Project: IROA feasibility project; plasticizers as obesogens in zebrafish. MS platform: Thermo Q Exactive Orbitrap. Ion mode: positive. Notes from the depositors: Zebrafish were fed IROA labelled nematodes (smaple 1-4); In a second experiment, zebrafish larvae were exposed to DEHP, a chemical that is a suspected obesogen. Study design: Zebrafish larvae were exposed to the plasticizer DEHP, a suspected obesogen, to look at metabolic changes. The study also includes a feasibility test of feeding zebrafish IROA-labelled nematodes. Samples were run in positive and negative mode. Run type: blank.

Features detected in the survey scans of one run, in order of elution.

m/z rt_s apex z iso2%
105.021 581 1.9e4 - -
251.162 581 1.7e4 - -
252.090 582 1.8e4 - -
147.062 582 1.3e5 - -
143.106 582 6.0e4 - -
295.151 582 4.1e4 - -
165.054 582 2.8e4 - -
183.065 582 1.8e4 - -
195.100 582 1.7e4 - -
169.086 582 1.7e4 - -
155.106 583 1.2e5 - -
73.532 583 7.2e4 - -
214.122 583 5.9e4 - -
125.096 583 5.1e4 - -
198.128 583 3.2e4 - -
82.519 583 2.9e4 - -
221.115 583 2.1e4 - -
109.101 583 9.3e4 - -
83.517 583 8.0e4 - -
126.549 583 1.7e4 - -
176.107 583 6.9e4 - -
293.171 583 2.4e4 - -
100.014 583 1.9e4 - -
250.200 584 3.7e4 - -
253.141 584 2.4e4 - -
156.067 584 1.8e4 - -
99.504 584 2.2e4 - -
147.564 584 2.1e4 - -
157.122 584 2.8e4 - -
111.080 584 1.9e4 - -
186.019 584 7.4e4 - -
146.499 584 2.5e4 - -
97.029 584 1.8e4 - -
146.054 584 1.7e4 - -
186.109 585 1.9e4 - -
83.517 585 9.2e4 - -
207.099 585 2.2e4 - -
129.091 585 3.0e4 - -
251.162 586 3.2e4 - -
167.106 586 2.2e4 - -
83.037 587 6.0e4 - -
89.008 587 1.8e4 - -
149.059 587 7.4e4 - -
211.097 587 7.4e4 1 -
211.169 587 1.9e4 - -
104.529 587 1.7e4 - -
116.015 587 1.7e4 - -
91.505 587 3.1e4 - -
103.508 587 1.8e4 - -
91.524 588 1.2e5 - -
109.022 588 1.1e5 - -
99.014 588 8.0e4 - -
114.026 588 2.0e4 - -
102.007 588 1.1e5 - -
73.532 588 7.2e4 - -
74.531 588 1.8e4 - -
83.517 588 9.0e4 - -
94.546 588 1.0e5 - -
113.017 588 5.1e4 - -
91.528 588 3.6e4 - -
81.540 589 2.5e4 - -
237.109 589 1.9e4 - -
197.117 589 4.9e4 - -
88.509 589 2.0e4 - -
293.135 589 2.0e4 - -
89.107 589 1.6e4 - -
82.019 589 5.4e4 - -
99.014 590 7.0e4 - -
111.537 590 1.0e5 - -
215.127 590 3.4e4 - -
295.151 590 2.8e4 - -
73.532 591 7.5e4 - -
90.503 591 8.2e4 - -
173.117 591 7.6e4 - -
83.517 591 7.7e4 - -
102.063 592 8.7e4 - -
162.067 592 1.1e5 2 -
73.532 592 6.8e4 - -
139.111 592 5.6e4 - -
150.559 592 3.6e4 - -
106.992 592 2.2e4 - -
186.120 592 1.8e4 - -
225.109 592 1.8e4 - -
103.526 593 1.7e4 - -
109.022 593 9.5e4 - -
167.107 593 1.7e4 - -
83.517 593 7.1e4 - -
216.195 593 1.6e4 - -
367.209 594 1.7e4 - -
171.138 594 7.4e4 1 -
327.216 594 6.7e4 1 -
70.514 594 4.3e4 - -
153.127 594 5.3e4 - -
155.077 594 2.6e4 - -
99.558 595 2.1e4 - -
82.519 595 3.3e4 - -
101.926 595 1.6e4 - -
139.075 595 2.0e4 - -
73.532 595 7.5e4 - -
90.507 595 6.9e4 - -
90.008 595 1.6e4 - -
251.162 596 4.0e4 - -
141.127 596 3.9e4 - -
83.517 596 8.4e4 - -
99.506 596 1.9e4 - -
211.169 596 1.6e4 - -
103.031 596 1.3e5 - -
442.336 596 9.8e4 1 -
447.292 596 5.2e4 1 -
425.311 597 4.1e4 1 -
105.021 597 1.7e4 - -
95.044 597 1.2e5 - -
104.532 597 5.0e4 - -
255.121 597 3.1e4 - -
187.147 597 2.6e4 - -
200.164 597 3.0e4 - -
81.014 597 2.7e4 - -
367.209 597 1.8e4 - -
205.158 598 7.3e4 1 -
181.093 598 2.7e4 - -
107.085 598 1.8e4 - -
151.112 598 1.4e5 1 -
111.519 598 3.7e4 - -
167.070 598 2.4e4 - -
102.970 599 1.9e4 - -
225.111 599 1.7e4 - -
73.532 599 7.6e4 - -
108.518 599 1.9e4 - -
133.556 599 2.3e4 - -
152.016 599 6.8e4 - -
90.550 599 6.2e4 - -
91.505 599 3.1e4 - -
99.505 599 2.3e4 - -
104.507 599 1.6e4 - -
83.037 600 5.7e4 - -
83.517 600 8.3e4 - -
73.532 600 7.3e4 - -
90.507 600 6.4e4 - -
82.019 600 5.1e4 - -
107.070 600 1.7e4 - -
199.169 600 1.7e4 - -
116.015 600 1.7e4 - -
239.162 600 2.5e4 - -
83.517 601 8.2e4 - -
145.065 601 2.2e4 - -
98.515 601 1.7e4 - -
127.989 601 1.6e4 - -
169.045 601 1.6e4 - -
102.062 602 9.3e4 - -
73.532 602 7.7e4 - -
222.147 602 4.6e4 - -
85.076 602 1.8e4 - -
89.008 602 2.2e4 - -
91.505 603 2.4e4 - -
115.016 603 2.6e4 - -
155.106 603 1.4e5 1 -
77.999 603 4.5e4 - -
230.174 603 4.1e4 - -
212.164 603 2.9e4 - -
123.116 603 2.2e4 - -
197.153 603 1.9e4 - -
133.101 603 6.3e4 1 -
154.070 603 2.8e4 - -
137.096 603 2.0e4 - -
187.133 604 4.3e4 - -
195.101 604 1.8e4 - -
102.007 604 1.0e5 - -
73.532 604 7.0e4 - -
119.086 604 5.9e4 - -
186.149 604 4.1e4 - -
213.146 604 2.6e4 - -
190.979 604 1.7e4 - -
209.115 604 6.1e4 - -
91.505 604 3.0e4 - -
191.164 604 2.8e4 - -
214.619 604 3.9e4 - -
237.145 604 2.6e4 - -
295.227 604 2.2e4 - -
100.014 604 1.9e4 - -
349.257 605 5.2e4 - -
195.161 605 4.1e4 - -
192.107 605 3.0e4 - -
313.236 605 2.8e4 - -
331.248 605 2.6e4 - -
170.125 605 2.2e4 - -
216.195 605 4.6e4 - -
158.190 605 4.0e4 - -
217.142 605 2.0e4 - -
342.263 605 1.9e4 - -
238.178 605 3.9e4 - -
90.550 605 6.9e4 - -
102.064 606 4.1e4 - -
70.514 606 4.5e4 - -
237.109 606 3.6e4 - -
112.520 606 3.2e4 - -
99.557 606 2.1e4 - -
83.037 607 4.1e4 - -
172.996 607 1.9e4 - -
73.532 608 7.6e4 - -
124.544 608 3.4e4 - -
